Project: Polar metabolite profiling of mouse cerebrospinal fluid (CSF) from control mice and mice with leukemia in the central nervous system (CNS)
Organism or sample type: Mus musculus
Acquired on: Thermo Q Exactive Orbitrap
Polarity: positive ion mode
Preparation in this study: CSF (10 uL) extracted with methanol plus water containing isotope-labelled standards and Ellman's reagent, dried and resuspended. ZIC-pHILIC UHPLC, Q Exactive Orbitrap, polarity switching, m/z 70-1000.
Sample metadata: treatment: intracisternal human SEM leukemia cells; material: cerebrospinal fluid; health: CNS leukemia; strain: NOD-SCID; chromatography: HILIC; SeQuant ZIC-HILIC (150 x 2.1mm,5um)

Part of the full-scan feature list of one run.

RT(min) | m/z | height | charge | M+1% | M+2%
9.26 | 230.113 | 6.4e5 | - | - | -
9.26 | 130.058 | 5.9e5 | - | - | -
9.26 | 209.076 | 5.0e5 | - | - | -
9.26 | 112.095 | 4.8e5 | - | - | -
9.26 | 123.087 | 2.4e5 | - | - | -
9.29 | 131.047 | 1.4e6 | - | - | -
9.29 | 147.124 | 1.2e6 | - | - | -
9.29 | 130.089 | 1.0e6 | - | - | -
9.29 | 168.085 | 1.0e6 | - | - | -
9.29 | 147.066 | 7.1e5 | - | - | -
9.29 | 170.057 | 5.8e5 | - | - | -
9.29 | 130.041 | 5.7e5 | - | - | -
9.29 | 177.123 | 5.6e5 | - | - | -
9.29 | 147.088 | 5.0e5 | - | - | -
9.29 | 80.049 | 4.6e5 | - | - | -
9.29 | 83.049 | 3.5e5 | - | - | -
9.29 | 162.055 | 3.1e5 | - | - | -
9.31 | 207.076 | 4.1e5 | - | - | -
9.31 | 160.097 | 3.9e5 | - | - | -
9.31 | 232.117 | 3.6e5 | - | - | -
9.34 | 142.050 | 2.8e6 | - | - | -
9.34 | 190.118 | 2.4e6 | - | - | -
9.34 | 219.061 | 1.5e6 | - | - | -
9.34 | 201.050 | 1.4e6 | - | - | -
9.34 | 304.113 | 1.1e6 | - | - | -
9.34 | 130.009 | 1.0e6 | - | - | -
9.34 | 157.061 | 6.5e5 | - | - | -
9.34 | 147.056 | 5.5e5 | - | - | -
9.34 | 233.092 | 5.1e5 | - | - | -
9.34 | 127.058 | 5.0e5 | - | - | -
9.34 | 74.098 | 3.9e5 | - | - | -
9.34 | 450.182 | 3.5e5 | - | - | -
9.34 | 112.059 | 3.5e5 | - | - | -
9.34 | 183.040 | 3.4e5 | - | - | -
9.34 | 315.070 | 2.5e5 | - | - | -
9.34 | 243.061 | 2.5e5 | - | - | -
9.34 | 414.005 | 2.0e5 | - | - | -
9.36 | 167.048 | 1.0e6 | - | - | -
9.36 | 100.112 | 9.6e5 | - | - | -
9.36 | 191.081 | 6.1e5 | - | - | -
9.36 | 344.075 | 5.5e5 | - | - | -
9.36 | 298.091 | 4.8e5 | - | - | -
9.36 | 251.036 | 4.6e5 | - | - | -
9.36 | 252.086 | 4.1e5 | - | - | -
9.36 | 398.165 | 3.6e5 | - | - | -
9.36 | 112.087 | 3.1e5 | - | - | -
9.36 | 418.254 | 3.1e5 | - | - | -
9.36 | 193.060 | 3.0e5 | - | - | -
9.36 | 288.118 | 2.3e5 | - | - | -
9.39 | 133.060 | 1.7e6 | - | - | -
9.39 | 170.044 | 1.1e6 | - | - | -
9.39 | 108.044 | 8.0e5 | - | - | -
9.39 | 89.071 | 7.8e5 | - | - | -
9.39 | 110.060 | 7.0e5 | - | - | -
9.39 | 245.065 | 4.7e5 | - | - | -
9.39 | 148.004 | 3.5e5 | - | - | -
9.39 | 442.097 | 3.4e5 | - | - | -
9.42 | 302.086 | 1.3e6 | - | - | -
9.42 | 270.096 | 6.2e5 | - | - | -
9.42 | 237.108 | 5.4e5 | - | - | -
9.42 | 246.108 | 3.8e5 | - | - | -
9.42 | 186.123 | 3.5e5 | - | - | -
9.42 | 444.113 | 3.4e5 | - | - | -
9.44 | 261.144 | 3.0e6 | 1 | 17 | -
9.44 | 176.103 | 2.4e6 | - | - | -
9.44 | 127.039 | 1.1e6 | - | - | -
9.44 | 230.149 | 7.6e5 | - | - | -
9.44 | 187.071 | 7.4e5 | - | - | -
9.44 | 319.149 | 4.8e5 | - | - | -
9.44 | 140.070 | 4.4e5 | - | - | -
9.44 | 333.128 | 2.7e5 | - | - | -
9.44 | 177.039 | 2.5e5 | - | - | -
9.47 | 363.091 | 2.2e6 | 1 | 14 | -
9.47 | 446.186 | 1.5e6 | - | - | -
9.47 | 370.133 | 5.4e5 | - | - | -
9.47 | 135.055 | 4.0e5 | - | - | -
9.47 | 121.076 | 3.8e5 | - | - | -
9.47 | 97.028 | 3.3e5 | - | - | -
9.47 | 100.039 | 2.7e5 | - | - | -
9.47 | 287.123 | 2.5e5 | - | - | -
9.50 | 96.044 | 1.4e6 | - | - | -
9.50 | 342.102 | 1.0e6 | - | - | -
9.50 | 189.087 | 9.1e5 | - | - | -
9.50 | 115.039 | 6.0e5 | - | - | -
9.50 | 85.076 | 5.9e5 | - | - | -
9.50 | 139.018 | 4.4e5 | - | - | -
9.50 | 158.173 | 3.3e5 | - | - | -
9.52 | 136.097 | 2.9e6 | - | - | -
9.52 | 145.049 | 7.0e5 | - | - | -
9.52 | 291.082 | 6.6e5 | - | - | -
9.52 | 223.092 | 6.1e5 | - | - | -
9.52 | 204.134 | 4.6e5 | - | - | -
9.52 | 169.061 | 4.1e5 | - | - | -
9.52 | 302.097 | 3.8e5 | - | - | -
9.52 | 185.184 | 2.8e5 | - | - | -
9.52 | 251.123 | 2.5e5 | - | - | -
9.55 | 393.102 | 1.3e6 | - | - | -
9.55 | 370.145 | 8.6e5 | - | - | -
9.55 | 122.077 | 7.1e5 | - | - | -
9.55 | 248.123 | 6.2e5 | - | - | -
